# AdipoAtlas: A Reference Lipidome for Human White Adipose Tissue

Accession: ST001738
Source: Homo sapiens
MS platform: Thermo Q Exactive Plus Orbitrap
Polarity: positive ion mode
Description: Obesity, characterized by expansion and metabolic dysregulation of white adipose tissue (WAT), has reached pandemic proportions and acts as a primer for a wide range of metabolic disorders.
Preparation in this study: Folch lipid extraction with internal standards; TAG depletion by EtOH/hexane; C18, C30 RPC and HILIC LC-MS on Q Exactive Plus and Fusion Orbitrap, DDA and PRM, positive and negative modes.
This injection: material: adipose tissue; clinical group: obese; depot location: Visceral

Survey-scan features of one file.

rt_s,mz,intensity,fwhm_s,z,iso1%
37,391.284,7.5e6,4,1,22
37,419.352,6.9e6,4,1,23
37,415.357,6.6e6,5,1,21
37,680.480,6.4e6,5,1,42
37,444.384,6.0e6,3,1,26
37,462.394,5.0e6,3,1,36
37,430.244,4.7e6,3,1,25
37,440.353,4.5e6,3,1,37
37,301.141,4.1e6,4,-,-
37,401.342,4.0e6,4,1,28
37,860.604,3.7e6,4,1,60
37,818.723,3.7e6,6,1,53
37,267.172,2.0e7,4,1,13
38,279.159,7.7e7,4,1,15
38,382.368,7.5e7,3,1,26
38,610.541,4.1e7,5,1,37
38,415.212,3.9e7,3,1,26
38,432.238,3.2e7,3,1,25
38,428.410,2.7e7,3,1,27
38,444.405,2.6e7,3,1,27
38,874.786,2.4e7,5,1,60
38,612.557,2.4e7,5,1,42
38,638.572,2.3e7,5,1,44
38,876.802,2.2e7,5,1,70
38,484.473,2.0e7,3,1,30
38,848.771,1.7e7,5,1,57
38,482.457,1.5e7,3,1,27
38,584.525,1.4e7,5,1,39
38,294.207,1.2e7,4,1,19
38,872.770,1.1e7,6,-,-
38,608.525,1.0e7,5,1,43
38,902.818,1.0e7,5,1,62
38,582.510,1.0e7,5,1,39
38,577.519,9.9e6,5,1,40
38,556.530,9.8e6,3,1,36
38,820.739,9.1e6,5,1,56
38,575.504,8.7e6,5,1,47
38,822.755,8.0e6,5,1,48
38,445.368,7.6e6,4,1,31
38,644.510,7.3e6,3,1,41
38,549.488,7.3e6,5,1,38
38,634.541,7.1e6,5,1,40
38,464.446,7.0e6,3,1,37
38,436.296,6.9e6,3,1,37
38,309.206,6.8e6,3,1,21
38,641.582,6.6e6,5,1,39
38,431.385,6.5e6,3,-,-
38,847.758,6.0e6,6,-,-
38,339.289,6.0e6,5,-,-
38,568.530,5.7e6,3,1,35
38,603.535,5.7e6,5,1,42
38,648.629,5.1e6,3,1,50
38,550.520,5.0e6,3,1,38
38,313.274,4.5e6,5,1,27
38,556.494,4.4e6,5,1,39
38,646.613,4.2e6,4,1,49
38,205.080,8.2e7,4,1,13
38,338.342,6.6e7,3,1,26
38,286.144,5.2e7,3,1,16
38,205.086,2.3e7,4,1,13
38,294.228,1.7e7,11,1,15
38,277.201,1.7e7,11,1,18
38,171.138,1.4e7,4,1,12
38,312.160,1.2e7,3,1,19
38,165.048,8.3e6,3,1,11
38,218.129,6.6e6,3,-,-
38,299.121,5.7e6,4,1,19
38,385.346,4.0e6,4,1,26
38,212.020,4.0e6,5,-,-
38,211.109,3.8e6,4,-,-
42,369.352,2.5e7,5,1,30
43,299.183,3.8e6,9,-,-
44,430.381,6.8e6,7,-,-
45,235.181,9.8e6,7,1,16
45,179.064,6.8e6,6,-,-
45,438.343,4.5e6,6,1,27
46,228.196,4.7e7,5,1,15
46,207.159,4.6e7,6,1,11
46,316.212,2.1e7,8,1,17
46,173.107,1.6e7,4,1,10
46,224.186,1.5e7,5,1,11
46,214.180,1.1e7,5,1,15
46,223.118,1.0e7,6,-,-
46,424.363,8.5e6,4,1,23
46,438.379,7.9e6,4,1,25
46,556.530,4.9e6,6,1,39
46,380.337,4.5e6,6,1,23
46,240.144,4.4e6,6,-,-
46,410.348,4.3e6,4,1,21
46,229.141,4.3e6,6,-,-
46,338.342,4.9e7,8,-,-
46,216.113,3.4e7,6,1,14
46,444.405,2.0e7,6,1,30
46,428.410,1.8e7,8,1,25
46,172.072,1.6e7,6,1,8
46,484.473,1.0e7,8,1,33
46,482.457,7.2e6,8,1,31
46,482.369,7.1e6,4,1,31
46,202.098,6.8e6,6,1,12
46,251.185,6.6e6,5,1,13
46,288.253,5.5e6,5,1,16
46,538.520,4.6e6,8,1,35
46,460.269,4.4e6,9,1,27
46,568.530,3.7e6,4,1,33
47,312.290,2.7e7,5,1,21
47,298.274,1.3e7,5,1,20
47,468.390,1.1e7,4,1,26
47,312.202,1.0e7,4,1,15
47,482.405,1.0e7,4,1,28
47,874.786,6.8e6,8,1,59
47,526.395,6.8e6,4,1,33
47,876.802,6.7e6,8,1,62
47,454.374,6.0e6,4,1,29
47,636.556,6.0e6,8,1,47
47,284.170,3.8e6,6,-,-
47,547.281,3.7e6,4,1,34
47,610.541,1.2e7,8,1,43
47,612.557,8.3e6,8,1,41
47,638.572,6.3e6,8,1,50
47,216.196,5.4e6,5,-,-
47,584.525,5.2e6,7,1,42
47,848.771,4.6e6,8,1,59
47,209.138,4.3e6,6,-,-
47,330.300,4.1e6,5,-,-
47,440.359,4.1e6,5,1,26
47,310.274,3.8e6,5,1,23
49,151.097,3.6e7,4,1,8
49,512.416,9.3e6,5,1,28
49,173.079,9.2e6,5,-,-
49,526.432,7.6e6,5,1,31
49,168.123,7.3e6,4,-,-
49,570.422,6.7e6,5,1,29
49,498.400,5.3e6,5,1,32
50,195.123,1.0e8,3,-,-
50,644.510,2.0e7,5,1,39
50,204.113,1.9e7,6,1,14
50,217.105,1.7e7,3,-,-
50,556.442,6.2e6,7,1,27
50,570.458,5.6e6,6,1,28
50,328.197,4.6e6,3,-,-
50,484.385,4.5e6,4,1,21
51,163.098,4.5e6,2,-,-
52,218.129,5.6e7,5,1,12
52,196.126,1.2e7,9,1,11
52,212.149,8.4e6,7,1,9
53,206.139,5.4e6,6,1,12
53,614.448,4.7e6,7,-,-
54,297.243,4.4e6,8,1,21
54,326.086,2.2e8,8,1,20
54,303.232,4.8e6,8,1,23
54,600.468,4.4e6,7,1,32
54,614.484,4.0e6,7,1,25
55,329.086,1.4e7,8,1,10
55,372.223,1.1e7,7,1,16
55,658.474,4.6e6,7,1,35
56,153.114,4.0e6,2,-,-
57,232.108,1.1e7,8,1,12
57,342.081,7.4e6,8,-,-
57,358.187,1.3e7,8,1,19
57,348.210,7.3e6,10,1,19
57,328.092,3.8e6,8,-,-
58,288.290,8.3e6,13,1,21
58,438.298,5.7e6,5,1,22
58,239.149,1.0e8,8,1,11
58,256.175,4.4e7,8,1,10
58,261.131,1.7e7,7,1,10
58,199.001,1.7e7,9,-,-
58,279.232,5.5e6,11,-,-
58,410.267,4.9e6,5,-,-
58,702.500,4.8e6,5,1,40
60,167.091,1.1e7,16,1,7
60,416.249,6.9e6,6,1,18
63,746.526,6.4e6,3,1,35
63,759.587,5.6e6,3,1,37
63,570.548,7.8e6,7,1,37
66,283.175,2.6e7,8,1,12
66,202.180,1.0e7,2,-,-
66,246.124,9.8e6,10,-,-
67,223.097,4.0e6,5,1,13
68,300.202,6.6e7,8,1,13
68,862.625,8.3e6,7,1,52
69,305.157,1.5e7,3,1,13
70,358.201,1.6e7,5,1,21
70,202.180,4.1e7,6,1,12
70,806.562,1.3e7,4,1,48
70,428.249,4.8e6,13,1,20
70,468.317,4.1e6,5,2,48
72,163.098,4.8e6,8,1,9
73,311.185,3.7e6,4,1,19
75,167.107,3.9e6,16,1,11
76,269.088,4.1e6,7,1,13
80,344.228,4.2e7,11,1,14
80,244.191,2.2e7,3,1,13
80,226.180,1.6e7,4,1,15
80,157.975,9.7e6,14,1,4
80,227.175,6.5e6,19,-,-
80,472.275,6.0e6,14,1,21
80,327.201,4.7e6,11,1,15
83,349.183,5.1e6,3,1,14
86,388.254,3.5e7,11,1,17
86,199.001,2.0e7,21,1,7
88,163.098,4.9e6,11,-,-
90,214.090,5.9e7,50,-,-
90,158.027,4.3e6,20,-,-
91,516.302,7.1e6,16,1,25
91,393.209,7.0e6,2,1,16
94,219.123,7.5e6,6,1,10
94,358.201,4.3e6,10,-,-
100,432.280,3.3e7,9,1,21
100,437.236,9.7e6,2,1,17
100,453.210,4.4e6,2,1,20
101,199.001,2.0e7,20,-,-
103,296.170,1.9e7,5,1,12
103,437.236,9.6e6,2,1,18
103,453.210,4.6e6,2,-,-
103,301.126,4.3e6,3,1,15
110,409.331,2.9e7,4,1,28
111,560.328,8.3e6,10,1,26
111,481.262,5.5e6,3,1,20
111,181.028,5.1e6,8,-,-
111,477.310,4.7e6,4,1,15
115,481.262,6.7e6,2,1,20
115,476.307,2.1e7,7,-,-
116,158.013,4.0e6,19,1,4
118,481.262,4.5e6,2,1,23
120,163.098,4.0e6,5,-,-
123,300.290,3.8e8,7,1,19
123,286.274,1.8e8,4,1,18
123,282.279,8.1e7,4,1,19
123,268.264,4.9e7,4,1,16
123,199.001,2.3e7,7,-,-
123,248.222,1.7e7,5,1,13
123,288.290,1.1e7,12,1,18
123,604.354,1.0e7,4,1,29
123,200.997,9.0e6,4,-,-
123,609.309,7.5e6,2,1,31
123,181.028,6.6e6,2,1,5
123,298.274,6.5e6,6,1,19
123,198.185,4.7e6,34,-,-
123,525.288,4.2e6,2,1,29
124,151.098,4.2e6,6,1,10
125,202.180,2.0e7,8,1,12
126,163.098,4.4e6,5,-,-
127,274.274,4.5e6,9,1,18
128,158.027,4.1e6,9,-,-
130,199.001,1.7e7,24,-,-
130,200.997,6.7e6,23,-,-
131,520.333,2.0e7,7,1,23
131,525.288,4.4e6,2,1,26
134,214.090,5.8e7,16,-,-
135,157.975,6.9e6,15,-,-
142,653.335,4.2e6,2,1,30
144,653.336,4.0e6,4,1,33
146,564.359,2.5e7,5,1,26
146,648.380,9.3e6,10,1,30
146,569.315,6.1e6,3,1,28
149,569.315,4.4e6,2,1,25
156,199.001,8.2e6,7,-,-
156,300.290,3.7e6,8,-,-
156,246.206,4.0e6,4,1,12
157,188.092,4.4e6,4,-,-
157,157.975,3.8e6,7,-,-
157,151.098,3.7e6,2,-,-
159,355.220,9.7e6,5,2,33
159,613.341,7.7e6,3,1,30
160,608.385,1.4e7,4,1,27
160,692.406,6.9e6,4,1,33
160,697.362,4.8e6,3,1,34
160,151.098,3.7e6,5,-,-
163,272.186,1.9e7,4,1,14
163,288.290,1.6e8,5,1,18
165,248.222,7.4e7,4,1,14
165,304.264,5.7e6,3,1,19
165,361.169,4.1e6,3,1,15
165,219.174,3.8e6,5,1,15
166,163.098,9.5e6,2,-,-
169,214.090,5.9e7,40,-,-
170,198.185,4.5e6,42,-,-
170,153.114,4.1e6,4,1,7
173,199.001,1.6e7,2,1,7
173,157.975,6.3e6,2,1,4
175,158.027,5.2e6,14,-,-
178,212.118,4.7e6,3,1,16
178,157.975,4.6e6,2,-,-
179,199.001,1.9e7,5,1,7
179,288.290,1.0e7,5,1,17
179,181.028,3.8e6,5,-,-
179,151.098,4.0e6,3,-,-
179,153.114,3.7e6,5,-,-
183,158.013,3.8e6,2,1,5
184,199.001,1.8e7,3,1,7
184,288.290,5.1e6,2,1,18
187,151.098,3.8e6,6,1,10
189,214.090,5.8e7,10,-,-
190,151.098,3.8e6,4,-,-
191,157.975,8.2e6,3,1,4
197,214.090,6.5e7,8,-,-
197,158.027,5.4e6,10,-,-
203,240.150,2.5e7,3,1,15
203,199.999,3.7e6,9,-,-
205,200.997,8.9e6,9,-,-
206,151.098,4.2e6,6,1,8
208,157.975,1.0e7,4,1,5
208,158.013,5.2e6,3,-,-
209,214.090,5.0e7,7,-,-
216,214.090,5.3e7,8,-,-
216,158.027,4.3e6,12,-,-
217,163.098,5.8e6,8,-,-
220,326.378,1.5e7,4,1,23
220,199.001,2.5e7,7,-,-
220,181.029,9.0e6,5,1,6
220,199.999,3.8e6,13,1,7
220,199.039,3.7e6,10,-,-
223,157.975,1.0e7,10,-,-
223,158.013,5.3e6,11,1,5
223,198.185,4.6e6,28,-,-
223,159.970,3.9e6,12,-,-
225,214.090,4.4e7,7,1,0
227,199.001,2.4e7,8,-,-
227,776.559,5.8e6,8,1,49
227,360.362,4.5e6,4,1,26
227,774.543,4.1e6,8,1,50
231,750.543,3.8e7,8,-,-
231,332.331,1.7e7,5,1,23
231,754.565,4.8e6,8,1,15
233,752.559,4.3e7,7,1,45
233,751.546,1.7e7,8,-,-
233,748.528,1.1e7,6,1,48
233,726.533,4.4e6,3,1,15
233,778.575,4.3e6,8,-,-
233,738.543,3.9e6,5,1,45
237,724.527,7.0e7,2,1,45
237,304.300,5.4e7,2,1,22
237,752.558,3.4e7,2,1,46
237,750.543,2.3e7,2,1,47
237,768.553,1.3e7,2,1,52
237,722.512,6.2e6,2,1,41
237,748.527,6.1e6,2,-,-
237,332.331,4.8e6,2,-,-
237,746.509,4.4e6,2,1,45
237,766.538,4.3e6,2,1,45
237,738.543,4.2e6,3,1,45
239,214.090,5.6e7,17,-,-
241,158.027,3.9e6,12,-,-
242,726.543,1.3e7,5,1,46
242,728.559,1.9e7,9,1,47
242,740.522,4.7e6,7,1,44
242,368.425,3.7e6,3,1,27
246,700.527,3.3e7,5,1,44
246,702.544,2.0e7,5,1,43
246,157.975,1.1e7,11,-,-
246,730.575,5.9e6,8,1,49
247,159.970,4.3e6,9,-,-
248,744.554,1.7e7,4,1,46
248,746.570,8.7e6,9,-,-
248,742.538,5.8e6,4,1,43
248,674.512,3.8e6,4,1,39
250,298.347,4.6e7,4,1,21
252,718.538,9.4e6,5,1,47
252,284.176,8.5e6,5,1,16
252,716.522,6.6e6,5,1,44
252,747.573,3.7e6,5,-,-
253,199.001,2.7e7,13,-,-
255,284.331,4.8e6,3,1,20
259,214.090,6.9e7,18,-,-
259,158.027,5.7e6,13,1,7
261,151.098,3.8e6,9,-,-
262,199.001,2.6e7,5,-,-
267,158.013,1.0e7,7,1,4
267,421.259,4.2e6,12,1,12
267,379.249,3.8e6,7,2,35
268,157.975,1.4e7,8,-,-
268,159.970,5.0e6,5,-,-
272,159.970,5.3e6,4,-,-
272,151.098,3.8e6,6,-,-
272,199.001,3.0e7,12,1,7
272,181.028,1.3e7,6,1,6
272,199.999,4.4e6,17,-,-
272,372.347,4.2e6,3,1,22
274,214.090,5.5e7,10,-,-
274,158.027,4.0e6,16,-,-
279,157.975,1.3e7,5,-,-
279,159.970,4.8e6,4,-,-
280,181.029,1.3e7,3,1,7
280,200.997,1.2e7,3,-,-
280,199.039,6.6e6,5,1,7
280,432.311,4.8e6,3,1,27
280,165.051,4.7e6,3,-,-
281,214.090,5.1e7,8,-,-
282,163.098,4.8e6,4,1,9
283,432.311,5.2e6,5,1,31
286,199.001,3.1e7,6,1,7
286,181.029,1.5e7,6,1,6
286,165.051,5.4e6,6,1,13
286,199.999,4.3e6,6,1,7
286,450.322,4.2e6,6,1,28
287,199.039,6.9e6,6,1,7
288,157.975,1.4e7,7,-,-
288,158.013,1.1e7,6,1,4
288,159.970,5.4e6,7,-,-
